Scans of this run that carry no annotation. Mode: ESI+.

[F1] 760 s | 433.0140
104.9942:100 186.9990:96 188.0020:4 210.0577:2 269.0040:18

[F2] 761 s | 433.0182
104.9951:100 187.0008:93 188.0050:3 269.0066:17

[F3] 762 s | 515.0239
104.9954:49 187.0008:100 188.0056:4 269.0068:51 270.0104:4

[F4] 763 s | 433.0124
104.9938:100 186.9983:97 188.0032:3 269.0029:17

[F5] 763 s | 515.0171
104.9937:58 186.9984:100 188.0029:7 269.0031:63 270.0079:4

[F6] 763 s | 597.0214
104.9941:24 186.9983:100 188.0023:4 269.0032:80 270.0075:7 351.0062:2 433.0127:3

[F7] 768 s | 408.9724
80.9509:21 82.9474:6 95.0865:4 104.9960:100 105.9990:3 106.9979:3 160.0405:4 161.0221:3 162.0562:22 162.9554:9 163.0744:4 164.0349:14 167.0123:3 176.0709:5 184.8995:3 187.0009:71 188.0058:6 219.0780:3 244.9617:27 246.9613:10 269.0100:9 270.0212:3 274.1112:3 282.1187:3 328.1756:3 349.1395:3 350.9249:3

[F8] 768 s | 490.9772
80.9505:8 80.9635:3 104.9950:85 106.0011:5 148.0425:6 156.9547:2 160.0389:2 161.0309:2 162.0556:16 162.9490:4 163.0373:3 164.0346:24 164.9518:4 165.0222:2 176.0695:6 177.0701:3 185.8942:2 187.0008:100 188.0063:9 188.9783:5 210.0547:5 216.0317:2 216.1078:3 243.1662:4 244.9614:49 246.0382:3 246.9588:12 249.0226:3 258.0851:3 269.0066:49 269.0542:2 271.0073:5 277.1824:3 323.1778:3 327.1059:4 364.1569:3

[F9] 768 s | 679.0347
104.9942:7 187.0005:44 269.0063:100 270.0098:6 351.0109:7 433.0190:11 519.2800:2

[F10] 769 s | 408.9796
80.9506:8 82.9485:7 104.9969:100 120.0126:5 142.0327:3 161.0290:2 162.0588:13 162.9567:11 163.0532:3 164.0158:2 164.0374:27 164.9570:5 187.0037:42 191.0848:2 216.0355:2 219.1333:2 221.1237:3 244.9668:10 269.0137:10 327.2403:4 332.1123:2 398.1497:2 407.3660:2

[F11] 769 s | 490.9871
80.9507:12 82.9468:5 104.9974:81 106.0021:3 120.0090:4 128.9694:4 162.0593:9 162.9593:13 163.0445:9 164.0159:4 164.0374:27 164.9647:4 167.0157:3 176.0774:3 184.9006:6 185.8955:3 186.9760:5 187.0035:100 188.0099:5 188.9822:3 195.9801:4 244.0662:3 244.9649:64 246.0501:3 246.9644:6 247.9654:3 269.0118:30 270.0148:7 271.0203:3 273.1366:3 299.9638:3 326.0745:5 363.1929:4 392.3282:3 415.1758:3 416.1414:4

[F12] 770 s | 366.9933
80.9514:11 104.9972:100 120.0103:7 120.9726:51 122.9738:7 128.9586:5 134.0258:7 162.9589:5 187.0026:27 202.9793:44 203.0604:6 232.0261:5 249.1143:6 307.2871:11 324.3377:12 365.1174:7 365.2022:9

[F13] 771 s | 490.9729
80.9499:12 98.9206:8 104.9932:68 120.0103:5 150.0149:10 155.0557:5 161.0221:11 161.0425:9 162.0524:23 163.0415:9 163.1248:6 164.0310:32 167.0110:10 176.0690:10 186.9991:100 190.1665:5 191.0817:6 210.0556:11 210.0847:6 229.1603:5 231.0133:6 244.9591:29 246.9529:15 255.0210:4 256.7992:5 259.1279:4 269.0036:52 288.0193:4 307.1140:5 325.1077:5 328.2773:7 329.2550:8 363.1780:8 409.2950:5

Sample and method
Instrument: impact
Run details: medium: SCFM1 artificial sputum medium; run type: medium control; setting: static 24-well plate, 37 C; time: 72 h
Dataset: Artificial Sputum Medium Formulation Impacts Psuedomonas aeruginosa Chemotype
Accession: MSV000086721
